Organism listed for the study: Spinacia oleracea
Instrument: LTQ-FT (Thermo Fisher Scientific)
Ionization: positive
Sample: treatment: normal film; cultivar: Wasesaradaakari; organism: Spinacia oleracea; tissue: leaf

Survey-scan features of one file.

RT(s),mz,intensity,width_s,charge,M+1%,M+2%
2628,541.282,2.5e4,28,-,-,-
2628,691.064,1.6e4,12,-,-,-
2628,614.282,1.4e4,8,-,-,-
2628,789.782,1.4e4,7,-,-,-
2628,921.407,1.0e4,8,-,-,-
2630,308.001,1.8e4,17,-,-,-
2630,614.272,1.5e4,10,-,-,-
2630,552.848,1.2e4,10,-,-,-
2630,1105.665,1.0e4,8,-,-,-
2630,1382.056,9.6e3,8,-,-,-
2633,691.075,1.8e4,8,-,-,-
2633,614.291,1.7e4,16,-,-,-
2633,552.864,1.5e4,10,-,-,-
2633,502.605,1.0e4,18,-,-,-
2635,715.577,1.9e4,284,-,-,-
2635,811.534,1.0e4,79,1,26,-
2636,691.091,2.0e4,5,-,-,-
2636,552.877,1.6e4,8,-,-,-
2636,394.919,1.4e4,12,-,-,-
2636,502.622,1.2e4,12,-,-,-
2638,1105.733,1.1e4,5,-,-,-
2638,394.914,1.0e4,52,-,-,-
2638,517.338,8.9e3,11,-,-,-
2638,541.616,8.7e3,23,-,-,-
2640,614.312,1.9e4,15,-,-,-
2640,691.105,1.8e4,11,-,-,-
2640,552.886,1.5e4,8,-,-,-
2640,460.739,1.2e4,11,-,-,-
2640,425.297,1.2e4,12,-,-,-
2640,520.510,9.4e3,70,-,-,-
2640,785.579,8.7e3,28,-,-,-
2640,368.594,8.5e3,10,-,-,-
2641,883.536,2.4e4,326,-,-,-
2641,691.077,1.6e4,12,-,-,-
2641,260.863,8.8e3,32,-,-,-
2643,1382.122,1.1e4,10,-,-,-
2643,460.725,1.1e4,35,-,-,-
2643,1105.713,1.1e4,8,-,-,-
2643,921.432,1.0e4,27,-,-,-
2646,614.300,1.8e4,30,-,-,-
